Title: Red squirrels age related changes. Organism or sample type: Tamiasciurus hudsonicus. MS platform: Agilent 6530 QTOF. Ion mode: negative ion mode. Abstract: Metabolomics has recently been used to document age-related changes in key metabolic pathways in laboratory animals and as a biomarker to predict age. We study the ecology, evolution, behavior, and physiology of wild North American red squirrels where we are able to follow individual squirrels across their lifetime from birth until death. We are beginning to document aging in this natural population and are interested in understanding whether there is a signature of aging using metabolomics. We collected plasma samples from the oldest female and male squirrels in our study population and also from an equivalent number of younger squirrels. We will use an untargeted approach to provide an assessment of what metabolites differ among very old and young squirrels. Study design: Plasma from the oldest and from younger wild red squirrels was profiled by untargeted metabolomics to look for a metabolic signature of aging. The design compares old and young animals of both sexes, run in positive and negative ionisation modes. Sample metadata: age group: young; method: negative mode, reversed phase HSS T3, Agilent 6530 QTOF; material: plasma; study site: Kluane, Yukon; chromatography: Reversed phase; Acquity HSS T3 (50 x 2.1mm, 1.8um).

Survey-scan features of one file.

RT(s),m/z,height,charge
1198,418.264,3.7e3,-
1198,271.191,2.0e3,-
1199,289.122,2.1e3,-
1199,483.233,5.6e3,-
1199,663.484,3.0e3,1
1200,405.167,6.5e3,-
1200,717.405,4.8e3,1
1200,447.135,2.3e3,1
1200,473.154,1.6e3,-
1201,383.185,4.7e3,1
1201,611.291,2.7e3,1
1201,542.333,2.6e3,-
1201,407.165,2.4e3,1
1201,624.259,1.8e3,1
1201,640.178,1.7e3,1
1201,604.203,4.0e3,1
1201,651.483,3.4e3,1
1201,315.253,1.7e3,-
1202,477.168,2.4e3,-
1202,110.977,1.9e3,-
1206,134.893,3.4e3,1
1206,237.149,2.6e3,-
1208,309.207,2.4e3,1
1208,179.055,1.6e3,-
1208,288.620,6.5e3,-
1208,358.929,2.3e3,1
1209,430.317,8.3e3,1
1209,597.291,1.8e3,1
1209,144.923,4.2e3,-
1210,287.612,2.4e3,-
1210,242.946,1.9e3,-
1210,377.243,1.7e3,-
1211,248.961,1.7e3,-
1211,566.278,3.5e3,-
1211,102.955,1.8e3,-
1211,257.175,1.8e3,-
1211,101.935,1.6e3,-
1212,619.347,1.6e3,-
1213,345.137,1.9e3,-
1213,391.286,8.5e3,1
1213,345.142,1.7e3,-
1214,362.198,1.6e3,1
1214,269.176,4.8e3,1
1214,347.202,4.1e3,-
1214,379.212,3.7e3,1
1214,215.165,3.3e3,1
1214,225.186,2.0e3,-
1214,436.089,1.7e3,-
1215,764.379,2.0e3,1
1216,297.207,1.9e3,-
1217,471.260,6.5e3,1
1217,551.323,1.7e3,-
1218,243.196,2.4e3,-
1218,267.196,1.6e3,-
1219,466.257,2.9e3,1
1219,175.022,2.0e3,-
1220,413.218,1.1e4,1
1220,333.207,1.7e3,1
1220,401.233,5.6e3,1
1220,637.359,3.6e3,1
1220,656.342,1.9e3,1
1221,497.276,1.0e4,-
1222,283.191,3.2e3,1
1223,447.260,6.4e3,1
1223,397.224,4.7e3,1
1223,349.218,2.3e3,-
1224,678.371,4.9e3,1
1224,771.453,8.0e3,1
1224,421.203,4.8e3,1
1224,485.148,3.8e3,1
1224,371.207,2.1e3,1
1224,468.147,1.8e3,-
1225,443.184,2.7e3,1
1225,453.212,8.6e3,1
1225,481.281,5.4e3,1
1225,609.363,1.6e3,-
1226,271.191,9.2e3,1
1226,521.201,1.8e3,-
1227,221.154,9.0e3,1
1227,444.296,3.2e3,1
1228,341.201,2.8e3,-
1228,419.244,8.0e3,1
1228,239.165,5.2e3,1
1230,511.283,2.9e3,1
1230,529.154,2.2e3,1
1231,465.211,1.1e4,1
1231,795.453,4.1e3,1
1231,533.204,2.3e3,-
1231,497.150,1.7e3,1
1232,433.201,3.9e3,1
1232,455.185,3.6e3,-
1232,680.307,3.2e3,1
1232,162.839,1.7e3,-
1232,596.285,2.7e3,1
1232,160.842,1.8e3,-
1232,527.183,1.7e3,1
1233,485.260,3.7e3,1
1235,407.280,7.2e3,1
1235,453.283,2.3e3,1
1235,317.211,2.0e3,1
1236,651.374,3.9e3,1
1236,136.892,1.7e3,-
1236,431.338,6.4e3,1
1237,389.219,8.6e3,1
1237,623.379,4.2e3,1
1239,426.135,6.2e3,1
1239,293.179,1.6e3,-
1240,371.201,1.9e3,-
1240,403.212,1.8e3,-
1241,315.197,4.7e3,1
1241,315.246,2.6e3,-
1242,283.138,2.0e3,-
1242,160.841,1.7e3,-
1242,379.247,1.6e3,1
1243,509.279,3.0e3,1
1243,289.122,2.0e3,-
1243,507.315,4.6e3,1
1243,163.897,1.6e3,-
1244,419.242,1.7e3,-
1244,543.167,1.9e3,1
1244,173.926,1.6e3,-
1244,293.188,1.6e3,-
1245,403.246,1.8e3,-
1246,100.934,1.0e4,-
1246,361.222,2.7e3,-
1246,265.152,2.1e3,-
1246,248.959,1.7e3,-
1246,144.923,4.1e3,-
1247,441.216,1.7e3,-
1248,287.612,2.2e3,-
1248,315.197,6.7e3,1
1248,229.181,2.1e3,-
1249,444.332,1.1e4,1
1249,471.244,1.6e3,-
1249,316.199,1.6e3,-
1249,257.212,2.5e3,-
1249,349.232,1.9e3,1
1249,609.364,1.8e3,1
1249,477.322,1.7e3,1
1250,345.100,2.1e3,-
1251,253.181,6.1e3,1
1251,269.212,3.3e3,1
1252,595.385,1.7e3,1
1252,351.231,8.7e3,1
1252,383.241,4.8e3,1
1253,365.233,3.6e3,1
1253,175.022,2.2e3,-
1254,621.364,2.0e3,1
1256,493.281,5.8e3,1
1257,517.374,4.5e3,1
1257,283.190,2.2e3,-
1258,481.274,3.8e3,1
1258,513.283,2.4e3,1
1258,116.928,1.0e4,-
1259,329.233,2.9e3,1
1259,498.285,2.8e3,1
1259,101.935,1.7e3,-
1259,242.944,1.6e3,-
1260,357.264,3.3e3,1
1260,242.182,1.8e3,-
1260,241.180,1.2e4,1
1260,301.158,3.2e3,-
1260,343.214,1.7e3,-
1260,309.171,1.6e3,-
1261,269.212,3.5e3,1
1261,381.168,3.2e3,-
1261,381.227,3.0e3,-
1261,131.945,2.5e3,-
1263,365.232,2.8e3,-
1265,429.212,3.9e3,-
1265,377.234,3.7e3,-
1265,913.478,2.1e3,1
1266,265.148,3.7e3,-
1266,413.252,2.5e3,-
1266,401.232,1.7e3,1
1269,968.604,4.5e3,3
1269,968.496,3.5e3,3
1270,871.744,2.1e3,-
1270,968.386,2.3e3,3
1271,399.237,6.3e3,1
1272,381.228,2.5e3,1
1273,610.306,2.1e3,1
1273,250.145,3.8e3,1
1273,658.357,3.4e3,1
1273,610.300,2.6e3,1
1273,317.212,2.2e3,1
1274,477.320,1.9e3,-
1275,379.249,6.1e3,1
1275,397.261,2.3e3,1
1276,593.370,3.1e3,1
1276,452.282,3.1e3,1
1276,558.239,2.1e3,1
1276,313.238,3.8e3,1
1276,584.358,3.2e3,1
1276,621.363,1.6e3,1
1277,383.242,3.5e3,-
1277,351.231,9.5e3,1
1278,333.207,3.1e3,1
1278,307.188,3.0e3,1
1278,387.311,7.3e3,1
1278,423.287,3.1e3,1
1278,229.181,1.7e3,-
1279,533.331,2.6e3,1
1281,389.270,1.1e4,1
1281,269.212,6.3e3,1
1281,343.249,2.3e3,1
1282,427.283,3.7e3,1
1283,329.234,3.0e3,-
1283,405.264,7.8e3,1
1283,407.278,1.9e3,1
1284,512.301,4.7e3,1
1284,536.302,1.6e3,-
1286,509.278,3.7e3,1
1286,266.151,3.2e3,-
1286,337.236,2.1e3,-
1286,269.212,6.4e3,1
1287,373.259,5.1e3,1
1287,272.231,4.5e3,-
1287,267.195,2.9e3,1
1287,339.218,2.8e3,1
1287,343.248,2.5e3,-
1288,311.222,3.7e3,-
1288,496.303,2.3e3,-
1288,437.271,2.0e3,1
1289,288.620,4.0e3,1
1289,465.317,2.0e3,1
1289,658.311,1.9e3,-
1290,174.956,5.2e3,-
1290,355.246,2.0e3,-
1290,371.245,1.6e3,-
1291,511.292,9.3e3,1
1291,319.226,2.3e3,1
1291,451.306,1.7e3,-
1291,379.250,2.5e3,1
1291,164.927,1.7e3,-
1292,283.229,6.4e3,1
1292,387.239,4.9e3,1
1292,469.363,6.1e3,1
1292,299.222,6.0e3,1
1293,276.160,2.1e3,-
1293,269.212,6.4e3,1
1293,383.185,4.4e3,-
1293,461.278,3.2e3,1
1294,775.390,2.7e3,1
1294,475.293,2.4e3,-
1294,423.274,4.3e3,1
1295,243.196,6.2e3,1
1295,395.156,3.7e3,-
1295,431.206,2.8e3,-
1295,311.213,2.3e3,-
1295,477.321,5.6e3,1
1295,569.405,4.7e3,1
1295,467.297,3.7e3,1
1295,613.439,2.1e3,-
1295,420.094,1.9e3,-
1295,378.150,1.7e3,-
1295,329.192,1.7e3,-
1296,405.264,6.4e3,1
1297,553.410,3.5e3,1
1297,577.408,4.0e3,1
1297,381.262,3.3e3,1
1297,655.352,2.6e3,1
1298,502.271,6.3e3,1
1298,580.288,3.3e3,1
1298,515.311,1.9e3,-
1299,484.305,7.6e3,-
1299,494.289,3.7e3,-
1299,485.276,3.6e3,-
1299,474.273,1.9e3,-
1299,762.528,1.6e3,1
1299,353.193,2.6e3,-
1299,525.341,2.5e3,1
1299,378.261,1.6e3,-
1299,289.121,1.6e3,-
1300,419.247,2.3e3,-
1300,475.291,8.1e3,1
1300,299.221,5.8e3,-
1300,341.237,3.4e3,-
1301,271.228,1.0e4,1
1301,293.212,1.0e4,-
1302,431.281,1.0e4,1
1302,443.229,2.9e3,1
1302,395.276,1.9e3,-
1302,312.382,1.7e3,-
1302,433.128,1.6e3,-
1302,828.540,1.2e4,1
1302,394.147,3.4e3,-
1302,347.202,2.9e3,-
1302,812.546,2.6e3,1
1302,667.414,2.4e3,1
1302,850.520,2.2e3,1
1302,411.151,2.1e3,1
1302,634.249,2.0e3,1
1302,892.554,1.9e3,1
1302,433.132,1.9e3,1
1302,369.224,1.8e3,-
1302,814.474,1.8e3,1
1302,391.168,1.8e3,1
1303,630.302,4.6e3,-
1303,411.147,2.2e3,1
1303,631.327,2.1e3,-
1303,472.329,2.1e3,-
1303,269.212,4.6e3,1
1303,277.146,3.0e3,1
1303,481.287,2.8e3,-
1303,467.310,1.9e3,1
1304,535.328,4.8e3,1
1304,465.316,2.5e3,-
1304,378.267,1.7e3,-
1304,365.144,3.4e3,-
1304,403.247,2.8e3,1
1304,409.263,2.4e3,-
1304,525.305,2.2e3,-
1304,435.308,2.1e3,1
1305,223.170,4.3e3,1
1305,475.274,4.1e3,-
1305,433.303,3.0e3,-
1306,538.317,6.7e3,1
1306,136.892,1.7e3,-
1306,102.953,1.6e3,-
1306,431.304,4.9e3,-
1306,407.280,4.8e3,-
1306,477.252,4.2e3,1
1306,187.133,3.8e3,-
1306,477.315,3.8e3,-
1306,300.228,2.5e3,-
1306,321.214,1.8e3,-
1306,528.290,1.6e3,-
1307,299.153,5.2e3,-
1307,305.177,3.7e3,-
1307,553.411,3.3e3,1
1307,296.231,8.2e3,-
1307,309.159,2.7e3,-
1308,427.263,9.7e3,1
1308,437.291,6.5e3,1
1308,459.275,5.0e3,1
1308,271.228,3.9e3,-
1308,449.268,2.6e3,-
1308,793.441,1.8e3,1
1308,397.171,5.6e3,1
1308,689.535,3.1e3,-
1308,110.976,1.8e3,-
1309,555.426,9.8e3,1
1309,134.893,3.9e3,1
1309,617.473,2.9e3,-
1309,469.315,2.6e3,-
1309,416.144,2.5e3,-
1309,757.486,2.0e3,-
1309,478.169,1.9e3,-
1309,436.199,1.9e3,-
1309,335.217,9.8e3,1
1309,355.203,7.7e3,1
1309,334.223,5.4e3,-
1309,380.167,4.7e3,-
1309,446.230,4.7e3,-
1309,623.379,4.3e3,1
1309,101.934,4.0e3,-
1309,329.126,3.8e3,-
1309,396.216,3.0e3,2
1310,450.265,1.1e4,-
1310,299.145,7.2e3,-
1310,319.227,6.8e3,1
1310,257.130,5.7e3,-
1310,579.421,5.6e3,-
1310,586.315,5.1e3,1
1310,519.399,4.1e3,1
1310,433.219,3.8e3,-
1310,451.277,3.7e3,1
1310,373.215,3.2e3,-
1310,550.310,3.1e3,-
1310,381.257,2.8e3,-
1310,551.298,2.5e3,-
1310,403.135,2.3e3,-
1310,423.188,2.2e3,-
1310,117.929,2.1e3,-
1310,336.154,1.9e3,-
1310,215.032,1.8e3,-
1310,325.115,1.7e3,-
1310,421.328,1.2e4,1
1310,399.347,8.7e3,1
1310,335.145,7.8e3,-
1310,489.314,6.0e3,1
1310,359.220,5.4e3,-
1310,501.278,4.1e3,-
1310,309.168,3.1e3,-
1310,487.296,2.5e3,1
1310,356.062,1.9e3,-
1310,253.219,1.9e3,-
1310,362.009,1.8e3,-
1310,408.284,1.8e3,-
1310,643.481,1.6e3,-
1310,259.126,1.6e3,-
1311,377.270,6.5e3,-
1311,854.550,5.5e3,-
1311,895.557,5.5e3,1
1311,331.210,5.1e3,1
1311,283.228,4.9e3,-
1311,784.474,4.0e3,1
1311,328.099,3.2e3,-
1311,387.274,2.4e3,-
